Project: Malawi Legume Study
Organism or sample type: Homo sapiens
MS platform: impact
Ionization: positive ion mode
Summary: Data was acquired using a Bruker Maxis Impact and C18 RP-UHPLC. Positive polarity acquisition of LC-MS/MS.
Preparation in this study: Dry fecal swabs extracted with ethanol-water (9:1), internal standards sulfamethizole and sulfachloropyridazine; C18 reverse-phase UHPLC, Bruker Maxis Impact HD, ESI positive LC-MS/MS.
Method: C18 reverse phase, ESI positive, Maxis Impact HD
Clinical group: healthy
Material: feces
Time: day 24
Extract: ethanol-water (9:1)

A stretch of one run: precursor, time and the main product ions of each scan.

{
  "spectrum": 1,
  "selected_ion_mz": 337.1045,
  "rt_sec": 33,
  "moz": [127.0859, 149.0217, 181.0025, 186.1049, 188.0736, 203.9716, 225.8831, 238.9818, 240.0564, 248.9023, 277.9792, 280.9156, 314.2182, 325.0596, 331.2191, 337.1054],
  "abundance": [64, 49, 60, 45, 39, 39, 37, 84, 39, 39, 82, 43, 49, 35, 45, 999]
}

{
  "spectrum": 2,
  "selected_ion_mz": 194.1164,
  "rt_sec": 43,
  "moz": [84.9593, 95.0585, 98.0174, 107.0509, 112.0910, 115.0743, 135.0457, 136.0426, 138.0414, 149.0196, 172.9421, 172.9765, 174.0366, 179.1063, 183.1626, 194.1157],
  "abundance": [66, 72, 94, 91, 204, 60, 441, 132, 50, 75, 53, 56, 63, 94, 56, 999]
}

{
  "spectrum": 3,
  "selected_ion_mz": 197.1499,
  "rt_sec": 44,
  "moz": [95.0621, 102.9530, 112.0881, 124.0452, 150.0547, 151.0564, 151.0739, 152.0728, 152.9709, 156.0387, 156.9641, 158.0029, 162.9317, 178.1349, 179.1321, 188.0583, 192.9849, 193.0538, 197.1470],
  "abundance": [986, 106, 999, 154, 154, 101, 92, 70, 70, 88, 101, 75, 84, 405, 216, 141, 97, 145, 440]
}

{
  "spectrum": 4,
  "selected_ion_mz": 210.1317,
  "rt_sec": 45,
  "moz": [81.0702, 105.0035, 107.0484, 141.0632, 163.0617, 168.0787, 175.0964, 179.0256, 184.1022, 191.0847, 192.0694, 195.9574, 200.0574],
  "abundance": [511, 465, 627, 790, 395, 999, 627, 511, 650, 534, 767, 581, 767]
}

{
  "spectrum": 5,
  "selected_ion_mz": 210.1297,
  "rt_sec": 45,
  "moz": [83.0847, 84.9552, 100.0403, 125.0621, 139.0367, 142.0490, 143.0365, 149.0586, 157.0031, 161.0312, 162.0559, 174.9872, 176.9805, 182.0824, 182.9977, 187.1208, 188.9726, 189.0030, 192.1085, 193.0424, 193.1328, 196.9937, 197.0213, 201.0031, 201.9095, 205.9772, 207.0280, 210.1280],
  "abundance": [255, 265, 173, 214, 245, 275, 204, 183, 214, 316, 224, 347, 326, 245, 194, 316, 163, 234, 397, 357, 285, 326, 316, 194, 357, 275, 285, 999]
}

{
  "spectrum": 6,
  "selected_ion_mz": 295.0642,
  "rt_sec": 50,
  "moz": [83.0890, 130.0267, 135.9396, 152.0132, 154.0349, 177.0271, 192.0219, 195.0609, 218.0220, 230.9068, 236.0218, 239.0830, 254.0376, 255.0363, 260.2148, 268.0287, 272.0464, 273.0527, 277.0573, 290.0587, 291.0600, 293.1210, 293.2220, 295.0605],
  "abundance": [102, 54, 204, 65, 75, 65, 78, 71, 139, 58, 119, 68, 262, 58, 54, 95, 999, 88, 58, 238, 105, 85, 75, 401]
}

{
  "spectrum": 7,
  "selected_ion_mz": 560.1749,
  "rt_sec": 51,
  "moz": [83.0824, 122.0935, 123.1000, 137.9329, 140.0992, 187.0998, 197.0911, 199.1013, 202.0518, 203.0509, 220.0195, 220.0646, 243.0744, 268.9366, 272.0510, 292.0474, 300.9774, 302.0714, 302.1603, 341.9622, 347.0727, 350.9416, 357.7427, 358.0630, 368.0622, 375.9700, 381.1142, 383.1040, 387.0620, 392.3604, 434.1000, 468.5295, 486.9605, 512.0651, 514.0869, 529.0060],
  "abundance": [66, 235, 39, 36, 38, 46, 33, 33, 999, 85, 35, 241, 42, 40, 40, 36, 48, 36, 39, 46, 71, 45, 42, 33, 43, 43, 449, 36, 36, 39, 39, 35, 36, 43, 36, 35]
}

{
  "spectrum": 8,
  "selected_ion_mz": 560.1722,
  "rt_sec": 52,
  "moz": [83.0837, 100.1131, 119.9459, 119.9690, 122.0929, 175.0277, 197.0901, 198.1084, 199.0930, 202.0513, 203.0590, 214.9848, 215.7932, 220.0618, 224.0242, 245.9951, 254.9135, 254.9338, 254.9594, 301.1673, 303.0656, 303.1661, 331.1838, 331.2245, 333.9214, 381.1102, 381.2793, 382.0996, 388.1003, 398.0854, 434.0922, 461.1614, 476.1211, 478.0118, 512.0733, 527.0570],
  "abundance": [45, 79, 45, 45, 204, 38, 32, 57, 94, 999, 97, 49, 32, 229, 38, 59, 33, 44, 69, 82, 37, 40, 32, 38, 74, 298, 42, 38, 89, 74, 57, 38, 45, 35, 38, 44]
}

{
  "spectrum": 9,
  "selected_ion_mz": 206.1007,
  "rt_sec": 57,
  "moz": [99.0474, 116.0511, 118.0624, 121.0956, 132.0970, 143.0736, 144.0807, 145.0801, 145.9266, 146.0613, 147.0671, 159.0873, 160.0788, 163.9377, 170.0614, 171.0298, 172.0097, 184.9689, 188.0711, 189.0633, 195.0004, 197.0167],
  "abundance": [25, 29, 74, 24, 24, 111, 126, 32, 32, 355, 64, 60, 27, 45, 90, 46, 39, 43, 999, 66, 22, 42]
}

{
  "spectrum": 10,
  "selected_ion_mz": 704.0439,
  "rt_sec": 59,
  "moz": [102.9754, 141.0678, 272.9703, 297.0009, 322.8789, 402.8978, 405.9479, 406.9827, 425.0871, 478.9716, 483.0734, 486.2430, 491.9109, 502.8247, 503.0810, 535.7002, 544.9697, 582.0176, 598.8866, 602.0423, 603.0405, 622.0312, 642.2078, 644.0082, 645.0031, 674.3631, 677.9818, 680.0535, 699.0006],
  "abundance": [101, 63, 57, 70, 82, 70, 63, 66, 60, 54, 60, 63, 63, 60, 70, 57, 82, 60, 54, 152, 57, 145, 54, 999, 92, 57, 51, 60, 63]
}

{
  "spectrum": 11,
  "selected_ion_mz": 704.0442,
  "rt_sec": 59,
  "moz": [218.9812, 282.9568, 337.0926, 347.8145, 348.7357, 352.8642, 354.8744, 365.1272, 372.7735, 374.1072, 437.9871, 446.4576, 459.8700, 477.9269, 484.8363, 508.0602, 530.1166, 535.5472, 540.8738, 543.7967, 554.5097, 564.8472, 567.8230, 575.3401, 576.4931, 581.0089, 602.0319, 622.0278, 624.8215, 631.1367, 644.0133, 644.9740, 645.0126, 661.1326, 669.1904],
  "abundance": [59, 71, 91, 91, 47, 109, 53, 62, 94, 59, 53, 71, 82, 85, 53, 59, 71, 76, 65, 59, 53, 71, 50, 109, 79, 56, 68, 185, 47, 50, 999, 62, 144, 71, 53]
}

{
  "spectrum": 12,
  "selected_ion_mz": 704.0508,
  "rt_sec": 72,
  "moz": [82.9463, 158.9270, 208.9659, 227.0301, 239.0226, 251.1198, 292.9402, 312.0040, 326.8884, 337.0951, 352.8804, 387.2150, 435.4361, 472.9281, 479.1007, 482.9341, 501.9796, 505.4415, 517.9810, 529.4814, 538.0143, 571.4957, 573.9330, 583.0218, 597.5805, 601.9805, 602.0110, 612.5017, 621.9665, 641.5058, 644.0111, 644.9484, 645.0085, 645.0718, 646.0255, 662.5410],
  "abundance": [65, 31, 44, 29, 39, 39, 43, 36, 50, 29, 36, 38, 29, 34, 34, 41, 39, 39, 31, 36, 32, 34, 32, 29, 56, 36, 58, 55, 34, 43, 999, 31, 193, 51, 39, 50]
}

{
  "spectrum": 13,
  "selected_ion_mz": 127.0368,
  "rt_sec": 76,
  "moz": [81.0332, 82.0637, 84.9591, 98.0291, 102.9754, 109.0291, 127.0384],
  "abundance": [75, 78, 520, 49, 73, 57, 999]
}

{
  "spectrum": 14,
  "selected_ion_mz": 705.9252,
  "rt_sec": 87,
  "moz": [84.9120, 187.0016, 246.9255, 310.9526, 318.9244, 342.8301, 349.0237, 351.0093, 358.9652, 373.9188, 428.4534, 450.8629, 457.0524, 477.9890, 478.2812, 516.2090, 525.0002, 552.4855, 561.7865, 592.9131, 593.7872, 602.0131, 620.9162, 622.0241, 630.8969, 634.2882, 639.0427, 641.5158, 643.8452, 643.9333, 644.0052, 645.0097, 645.8525, 669.7659, 701.2667, 704.4251],
  "abundance": [96, 63, 44, 41, 39, 44, 50, 39, 59, 44, 48, 46, 74, 48, 65, 41, 39, 48, 39, 67, 76, 52, 46, 78, 63, 41, 63, 128, 41, 50, 999, 152, 39, 44, 65, 48]
}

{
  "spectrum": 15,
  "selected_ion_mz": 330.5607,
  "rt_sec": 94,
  "moz": [120.0782, 149.0591, 162.0556, 162.1076, 163.0604, 164.0603, 172.0158, 176.0795, 184.9912, 190.0529, 192.0314, 203.0238, 208.0638, 209.0636, 210.0452, 218.0020, 220.0262, 236.0403, 237.9500, 238.0335, 246.9155, 256.0488, 256.9905, 258.0483, 264.0160, 276.0233, 281.9691, 282.0288, 283.0074, 283.0384, 296.0213, 299.9920, 300.0436, 308.8835, 312.0027, 328.0243],
  "abundance": [47, 274, 779, 84, 101, 59, 80, 59, 61, 120, 47, 61, 279, 68, 94, 54, 115, 152, 68, 54, 52, 227, 49, 52, 293, 56, 59, 999, 87, 136, 77, 63, 403, 56, 63, 49]
}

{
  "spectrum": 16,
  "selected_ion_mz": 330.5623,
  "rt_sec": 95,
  "moz": [123.0477, 136.0629, 149.0321, 149.0569, 162.0560, 165.0776, 190.0295, 190.0513, 191.0509, 192.0348, 202.0173, 204.0269, 206.0113, 208.0219, 208.0602, 209.0697, 210.0380, 218.0108, 220.9994, 221.0279, 230.1265, 236.0323, 238.0399, 238.1776, 239.1920, 240.0269, 246.0083, 253.9986, 254.0377, 256.0532, 264.0266, 277.8449, 282.0306, 300.0327, 302.0189, 302.0483],
  "abundance": [62, 50, 39, 246, 999, 70, 97, 210, 74, 89, 74, 70, 58, 45, 250, 80, 147, 107, 47, 58, 68, 101, 83, 39, 41, 39, 64, 43, 93, 76, 58, 83, 512, 58, 58, 39]
}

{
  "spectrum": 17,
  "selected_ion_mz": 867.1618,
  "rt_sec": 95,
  "moz": [190.0438, 238.0373, 245.9989, 256.0473, 264.0196, 282.0294, 283.0353, 285.1877, 300.0350, 364.9507, 453.0628, 453.1403, 453.9844, 454.0662, 454.1554, 454.5533, 455.0515, 459.0700, 471.0716, 472.0417, 472.0769, 475.4237, 480.0187, 494.0901, 503.5694, 511.5453, 610.8450, 645.2894, 659.9839, 660.1250, 661.1098, 662.1129, 698.0482, 706.9662, 732.0792, 765.2636],
  "abundance": [94, 176, 46, 65, 161, 446, 91, 50, 135, 50, 999, 98, 44, 168, 57, 52, 100, 59, 664, 109, 139, 44, 70, 52, 76, 70, 46, 70, 57, 302, 100, 126, 63, 48, 50, 109]
}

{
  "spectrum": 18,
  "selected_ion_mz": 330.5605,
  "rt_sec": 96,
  "moz": [83.0845, 134.0594, 144.1376, 149.0387, 149.0584, 162.0570, 163.0585, 177.0312, 180.0556, 190.0504, 191.9869, 200.0023, 202.0184, 208.0584, 209.0275, 211.0228, 218.0133, 220.0251, 221.0254, 228.0526, 229.0630, 232.0151, 236.0291, 236.9898, 238.0354, 246.0047, 254.0329, 256.0576, 257.0563, 264.0182, 271.2880, 282.0298, 283.0277, 289.9965, 300.0393, 311.1751],
  "abundance": [65, 59, 67, 79, 171, 999, 140, 56, 81, 488, 67, 67, 95, 247, 62, 59, 109, 208, 65, 107, 129, 98, 166, 76, 180, 70, 93, 65, 104, 306, 59, 780, 138, 59, 112, 70]
}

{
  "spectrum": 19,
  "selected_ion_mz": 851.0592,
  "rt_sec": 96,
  "moz": [162.0528, 196.0639, 226.0719, 230.0432, 231.0469, 283.0288, 395.4459, 438.0900, 439.0749, 448.8885, 453.0543, 470.9852, 471.0668, 471.8637, 517.2575, 528.4767, 530.9850, 544.6147, 548.9783, 549.1539, 587.5294, 588.0363, 612.0273, 638.9265, 644.0222, 648.2599, 649.1160, 656.9752, 674.6794, 688.0098, 710.9412, 715.2928, 741.0273, 749.5319, 777.5051, 812.8159],
  "abundance": [60, 62, 109, 999, 141, 54, 65, 141, 76, 65, 68, 84, 54, 68, 81, 68, 71, 65, 87, 65, 54, 57, 54, 106, 223, 60, 57, 62, 95, 92, 79, 57, 84, 92, 60, 106]
}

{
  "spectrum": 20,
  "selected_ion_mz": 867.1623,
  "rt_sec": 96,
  "moz": [162.0520, 163.0614, 202.0256, 208.0355, 208.0730, 220.0281, 246.0096, 249.9976, 252.0236, 254.0311, 256.0581, 264.0206, 282.0293, 283.0347, 300.0372, 414.4332, 443.0647, 453.0630, 454.0748, 454.9824, 457.0512, 471.0702, 472.0532, 472.5348, 475.0372, 542.4297, 618.0215, 622.0193, 630.7645, 660.0289, 660.1199, 661.1230, 662.1146, 715.9866, 725.9239, 765.9893],
  "abundance": [49, 67, 57, 86, 55, 86, 102, 94, 88, 79, 51, 326, 616, 69, 126, 59, 51, 999, 122, 69, 57, 316, 79, 55, 51, 65, 79, 57, 57, 51, 194, 77, 71, 53, 61, 61]
}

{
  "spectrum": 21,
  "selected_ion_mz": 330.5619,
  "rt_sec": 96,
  "moz": [85.1033, 148.0383, 149.0604, 154.0232, 162.0540, 163.0332, 163.0594, 164.0550, 183.0229, 190.0538, 192.0457, 200.0026, 208.0590, 210.0432, 218.0144, 220.0284, 221.0391, 223.0259, 228.0586, 236.0341, 238.0313, 243.0374, 246.0252, 254.0462, 255.1876, 256.0449, 257.0426, 262.0607, 264.0206, 267.1812, 282.0275, 283.9958, 285.0191, 299.9992, 300.0345, 325.1404],
  "abundance": [66, 85, 245, 51, 999, 75, 224, 49, 53, 290, 51, 47, 448, 107, 70, 117, 66, 47, 128, 109, 70, 60, 66, 62, 81, 124, 68, 64, 149, 77, 504, 53, 62, 49, 209, 55]
}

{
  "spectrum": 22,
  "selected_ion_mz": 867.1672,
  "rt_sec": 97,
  "moz": [202.0301, 204.9768, 220.0281, 246.0009, 264.0175, 265.0256, 282.0276, 300.0531, 304.0326, 380.3892, 403.4045, 405.4462, 411.0791, 450.4539, 452.9011, 453.0634, 454.0697, 457.0538, 471.0735, 472.0316, 472.0769, 473.0911, 474.4829, 481.0433, 520.4827, 539.5657, 557.6462, 561.1420, 605.9253, 652.0688, 656.8480, 660.1152, 661.1057, 661.1862, 718.4917, 764.6246],
  "abundance": [72, 61, 65, 63, 251, 144, 547, 68, 49, 53, 53, 55, 68, 85, 70, 999, 188, 103, 306, 53, 74, 72, 53, 51, 51, 55, 55, 51, 49, 51, 68, 389, 125, 51, 63, 49]
}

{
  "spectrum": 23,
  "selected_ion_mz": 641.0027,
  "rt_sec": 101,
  "moz": [221.0662, 246.9178, 269.9943, 271.9382, 276.9457, 308.9953, 309.0200, 336.8593, 337.9269, 371.9664, 390.0078, 390.7899, 392.9695, 403.9814, 415.3201, 423.9360, 434.0586, 474.3021, 506.3553, 512.0167, 519.5305, 519.9991, 530.3692, 537.9948, 539.9967, 546.3956, 551.9962, 556.5125, 582.0101, 601.9221, 602.0190, 603.0226, 618.9626, 636.9769],
  "abundance": [291, 222, 264, 389, 389, 236, 555, 291, 264, 264, 291, 236, 472, 416, 541, 264, 222, 375, 472, 291, 375, 250, 236, 305, 305, 250, 222, 291, 319, 291, 999, 361, 278, 278]
}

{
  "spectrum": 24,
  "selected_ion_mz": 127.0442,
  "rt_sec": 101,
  "moz": [81.0321, 84.9603, 97.9910, 102.9698, 105.0353, 120.9824],
  "abundance": [143, 999, 105, 211, 168, 285]
}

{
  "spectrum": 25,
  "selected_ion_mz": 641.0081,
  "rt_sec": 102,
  "moz": [207.1090, 213.9159, 221.9369, 228.0249, 242.9441, 269.9358, 313.0060, 316.9597, 321.1342, 322.3015, 329.0519, 337.2024, 339.9441, 359.4105, 380.9094, 396.0326, 400.9402, 403.4598, 404.9771, 445.8557, 451.0137, 463.5354, 467.8799, 494.0052, 495.0519, 495.4084, 519.1892, 520.4349, 546.0839, 568.7844, 587.8049, 602.0292, 613.9587, 622.0298, 635.9648, 637.9012],
  "abundance": [269, 215, 290, 322, 204, 204, 226, 290, 226, 258, 279, 226, 183, 301, 236, 344, 333, 269, 354, 387, 215, 290, 204, 322, 258, 226, 215, 279, 290, 193, 247, 999, 226, 398, 258, 193]
}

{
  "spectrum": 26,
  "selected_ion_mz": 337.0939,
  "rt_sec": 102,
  "moz": [83.0238, 126.0904, 127.0405, 131.0224, 162.0606, 166.0920, 172.0074, 203.0442, 207.0859, 232.9211, 237.0893, 244.9853, 247.9333, 263.9013, 335.1520],
  "abundance": [677, 902, 838, 935, 677, 774, 838, 741, 645, 677, 548, 999, 612, 677, 516]
}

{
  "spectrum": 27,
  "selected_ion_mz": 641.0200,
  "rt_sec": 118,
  "moz": [105.0285, 186.1207, 234.0409, 260.0191, 270.8759, 273.9061, 280.0217, 328.9826, 339.2027, 347.2517, 349.4127, 350.8904, 368.9079, 370.8640, 393.9865, 399.1465, 406.0806, 407.8834, 436.0968, 462.8737, 491.4658, 499.1977, 499.6038, 503.1631, 506.4408, 521.4182, 526.3912, 531.9404, 538.1912, 562.8303, 573.5347, 596.9796, 601.2173, 601.9680, 602.0168, 603.0347],
  "abundance": [388, 351, 407, 315, 666, 426, 388, 500, 426, 370, 481, 370, 351, 351, 315, 388, 463, 388, 370, 407, 610, 388, 333, 444, 573, 518, 407, 351, 407, 351, 500, 610, 536, 388, 999, 388]
}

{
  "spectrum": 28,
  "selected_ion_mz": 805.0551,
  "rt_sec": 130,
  "moz": [184.0381, 185.0339, 203.0414, 212.1047, 252.9684, 254.0138, 311.9496, 417.0835, 422.3411, 444.9669, 447.3736, 460.9848, 471.5324, 474.9234, 480.0007, 482.9799, 486.9281, 494.0610, 497.1565, 517.1559, 547.0745, 553.4307, 572.9241, 594.3192, 602.0107, 624.8870, 625.4567, 643.8293, 644.0103, 645.0220, 646.0023, 653.9470, 661.0093, 691.3946, 707.9698, 749.8721],
  "abundance": [136, 44, 59, 49, 65, 59, 44, 42, 42, 49, 68, 47, 63, 51, 42, 59, 51, 63, 59, 77, 44, 51, 44, 70, 49, 47, 77, 44, 999, 110, 44, 59, 59, 72, 47, 47]
}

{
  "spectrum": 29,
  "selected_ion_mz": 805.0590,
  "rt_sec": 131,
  "moz": [95.9538, 163.0551, 184.0446, 185.0406, 203.0518, 245.9949, 319.0262, 364.9421, 379.0547, 415.9430, 434.9916, 442.5434, 457.4191, 461.5008, 466.2342, 499.0944, 505.5224, 513.5059, 524.1737, 544.2327, 571.9763, 588.5606, 602.0281, 604.4472, 607.1052, 615.9081, 617.6161, 620.2333, 623.0596, 644.0137, 644.5125, 645.0081, 646.0171, 648.1270, 685.0377, 714.8342],
  "abundance": [144, 72, 153, 198, 135, 75, 78, 63, 63, 78, 75, 69, 93, 63, 99, 102, 87, 84, 66, 75, 69, 72, 66, 90, 66, 96, 99, 87, 96, 999, 63, 150, 93, 72, 69, 66]
}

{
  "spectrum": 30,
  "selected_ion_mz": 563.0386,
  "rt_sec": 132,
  "moz": [140.0149, 140.0315, 180.0718, 203.0709, 213.0466, 214.9999, 264.0188, 271.0292, 274.0258, 290.0137, 293.0154, 294.0033, 311.0218, 328.9472, 330.0190, 332.0531, 357.0129, 363.0139, 370.9565, 382.1256, 399.0247, 403.9117, 414.9330, 417.0279, 419.0453, 431.0319, 437.0328, 449.9103, 472.6982, 476.0036, 500.9375, 523.0543, 525.8606, 539.9995, 560.1962, 560.2261],
  "abundance": [53, 73, 68, 49, 49, 80, 51, 124, 80, 80, 999, 197, 124, 53, 56, 61, 49, 119, 49, 44, 51, 63, 61, 53, 53, 80, 66, 46, 66, 53, 46, 44, 49, 46, 49, 63]
}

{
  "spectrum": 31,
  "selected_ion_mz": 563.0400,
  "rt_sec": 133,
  "moz": [93.0724, 147.0137, 156.0109, 197.0119, 205.0755, 206.9567, 218.9520, 272.0359, 273.0256, 275.0847, 282.9721, 287.2193, 293.0118, 294.0199, 295.0124, 295.1409, 311.0295, 316.0993, 329.2028, 339.2279, 344.9944, 350.9439, 357.9516, 363.0047, 366.1537, 380.1818, 385.0120, 421.1795, 421.9710, 446.0410, 461.1917, 461.9458, 461.9835, 468.5178, 508.9803, 512.9679],
  "abundance": [29, 24, 49, 26, 36, 25, 25, 26, 25, 28, 23, 35, 999, 138, 106, 34, 147, 23, 27, 31, 32, 41, 36, 80, 26, 24, 23, 24, 33, 36, 28, 27, 28, 31, 25, 29]
}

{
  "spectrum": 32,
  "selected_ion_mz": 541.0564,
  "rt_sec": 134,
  "moz": [92.0496, 111.0810, 152.0694, 156.0128, 158.0747, 177.9785, 220.0308, 268.1532, 271.0321, 272.0370, 273.0273, 273.7849, 274.0276, 303.9480, 310.1809, 311.1732, 320.0969, 320.1462, 336.2141, 336.9883, 365.0193, 376.8603, 386.0801, 394.1481, 398.9508, 400.9716, 402.0408, 416.9319, 442.9825, 450.0119, 456.0429, 462.5064, 471.0392, 474.1987, 475.5312, 532.7067],
  "abundance": [39, 51, 40, 588, 60, 81, 46, 62, 999, 363, 99, 44, 49, 39, 53, 44, 42, 48, 60, 60, 42, 46, 42, 46, 62, 48, 75, 46, 40, 59, 51, 42, 49, 57, 44, 55]
}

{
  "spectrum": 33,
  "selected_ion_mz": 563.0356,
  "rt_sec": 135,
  "moz": [120.0689, 156.0069, 178.9266, 202.1025, 271.0297, 282.9042, 292.9737, 293.0141, 294.0143, 295.0129, 295.1075, 297.1670, 302.0549, 309.1197, 311.0305, 312.0420, 313.9580, 334.0352, 344.9995, 362.9892, 371.4231, 402.0760, 415.2562, 417.0868, 424.9660, 430.5144, 431.3286, 446.9221, 454.1473, 455.9570, 460.2411, 509.1211, 511.0062],
  "abundance": [117, 69, 106, 100, 72, 58, 199, 999, 93, 120, 58, 86, 76, 65, 100, 93, 79, 113, 96, 55, 65, 89, 69, 58, 58, 65, 127, 58, 69, 79, 69, 69, 155]
}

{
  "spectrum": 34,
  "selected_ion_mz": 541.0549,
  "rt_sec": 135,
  "moz": [95.0387, 130.0950, 155.9792, 156.0129, 158.0106, 169.0837, 231.0752, 256.1723, 256.9678, 271.0329, 272.9226, 274.0379, 299.8635, 337.0152, 344.9969, 346.9969, 361.1379, 363.0066, 365.0036, 372.9711, 381.9506, 394.3428, 401.0210, 413.0226, 420.9860, 424.9409, 428.0040, 433.0360, 439.1107, 465.0047, 466.2095, 478.5657, 506.1166, 507.5131, 517.7623, 522.2877],
  "abundance": [72, 72, 62, 281, 59, 106, 88, 54, 62, 999, 62, 59, 85, 59, 72, 85, 77, 126, 57, 59, 85, 85, 62, 93, 72, 75, 85, 51, 62, 62, 57, 57, 90, 59, 62, 54]
}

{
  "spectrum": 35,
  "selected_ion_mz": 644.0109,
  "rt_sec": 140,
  "moz": [149.0618, 220.0357, 243.1341, 256.1335, 264.1418, 292.9251, 306.9407, 327.1548, 331.2211, 333.9742, 334.9060, 334.9519, 350.0686, 351.0952, 373.1992, 379.0980, 398.4293, 407.8881, 418.2133, 420.1238, 428.0180, 475.0092, 476.0479, 477.9937, 483.9620, 512.0999, 515.7100, 518.0080, 519.4861, 562.0035, 602.0244, 620.5030, 640.9901, 641.4973, 641.9998, 644.0142],
  "abundance": [35, 55, 41, 63, 35, 47, 35, 47, 43, 51, 49, 41, 43, 39, 45, 74, 47, 37, 49, 43, 53, 53, 53, 39, 45, 39, 45, 43, 43, 39, 120, 45, 41, 57, 43, 999]
}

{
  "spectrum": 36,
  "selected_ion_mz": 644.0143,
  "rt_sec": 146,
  "moz": [151.0901, 164.0677, 246.1220, 246.9257, 263.0087, 265.9323, 267.9572, 270.0779, 280.0083, 286.9342, 308.0394, 327.1622, 337.9461, 371.0875, 383.9062, 423.4448, 424.8774, 426.8348, 457.5053, 471.1910, 482.0629, 487.0438, 494.0233, 515.8978, 517.5366, 524.0257, 525.1381, 533.1819, 542.9954, 569.8101, 571.6600, 589.5969, 600.9904, 641.0115, 641.4782, 644.0079],
  "abundance": [51, 44, 37, 42, 39, 44, 44, 44, 54, 44, 37, 54, 47, 39, 49, 49, 59, 41, 47, 54, 41, 46, 52, 46, 44, 47, 46, 42, 39, 42, 46, 73, 52, 127, 44, 999]
}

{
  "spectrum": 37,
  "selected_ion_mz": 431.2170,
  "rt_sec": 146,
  "moz": [117.0343, 130.0536, 133.0866, 137.0598, 143.1172, 145.0301, 149.0598, 160.9966, 163.0452, 167.0692, 177.0539, 187.1084, 210.2542, 210.9535, 213.0078, 216.9963, 240.0281, 260.1018, 300.1683, 318.1611, 329.0331, 332.2333, 343.1219, 344.1114, 360.9602, 362.0966, 365.9499, 373.1577, 385.0822, 385.1646, 402.0323, 404.9726, 410.9557, 413.0207, 428.8808, 431.2206],
  "abundance": [56, 56, 81, 62, 54, 216, 172, 69, 71, 147, 999, 64, 87, 48, 64, 54, 48, 62, 50, 71, 50, 64, 218, 66, 50, 85, 52, 60, 48, 64, 48, 50, 64, 77, 83, 519]
}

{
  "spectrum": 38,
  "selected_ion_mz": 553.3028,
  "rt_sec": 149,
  "moz": [105.0335, 141.0714, 171.1514, 214.9143, 220.0596, 221.0388, 226.0552, 239.0661, 246.1128, 250.9614, 277.1078, 283.1364, 303.1000, 305.1267, 308.0747, 310.0361, 338.1335, 366.1385, 369.2195, 386.2074, 432.9848, 437.2056, 450.0265, 454.2318, 455.0930, 456.0132, 463.0462, 466.8386, 485.5897, 486.9165, 499.3752, 501.6812, 517.2265, 551.2482, 551.2866, 553.3027],
  "abundance": [45, 38, 68, 47, 37, 38, 88, 38, 38, 38, 55, 47, 67, 42, 40, 52, 40, 43, 47, 43, 58, 188, 43, 50, 38, 50, 43, 57, 60, 38, 47, 38, 52, 53, 78, 999]
}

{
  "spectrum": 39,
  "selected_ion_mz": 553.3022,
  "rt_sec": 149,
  "moz": [171.1525, 184.0802, 207.1109, 210.9715, 225.0583, 237.1448, 239.0686, 243.1751, 267.1080, 269.1076, 275.1252, 277.0912, 290.9690, 309.0740, 330.9464, 331.9509, 338.1311, 378.9004, 381.1030, 401.0444, 404.0945, 407.4133, 419.1396, 437.2064, 441.0906, 441.4835, 456.9569, 457.5489, 458.8987, 479.5201, 483.4434, 508.5241, 509.1182, 512.0480, 531.2079, 553.2993],
  "abundance": [44, 52, 46, 51, 41, 52, 38, 46, 39, 64, 41, 41, 39, 39, 38, 46, 51, 56, 54, 47, 43, 47, 43, 38, 46, 54, 43, 39, 64, 47, 43, 74, 52, 49, 49, 999]
}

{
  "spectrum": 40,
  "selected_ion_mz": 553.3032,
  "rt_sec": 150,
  "moz": [83.0816, 100.0768, 130.1447, 136.0615, 136.9893, 147.0804, 169.0161, 171.1478, 175.1453, 221.0489, 239.0669, 245.2384, 271.0911, 280.1234, 321.2405, 330.9531, 336.9189, 337.1155, 337.2451, 352.0233, 355.1220, 356.1654, 359.0446, 397.1864, 416.8900, 428.1830, 431.9724, 442.4536, 452.9551, 455.2317, 458.0517, 480.5196, 501.0326, 503.5392, 551.3138, 553.3029],
  "abundance": [79, 268, 116, 93, 99, 76, 83, 112, 76, 86, 83, 116, 76, 73, 79, 119, 76, 175, 73, 79, 83, 76, 106, 103, 79, 83, 89, 106, 155, 83, 96, 89, 93, 73, 96, 999]
}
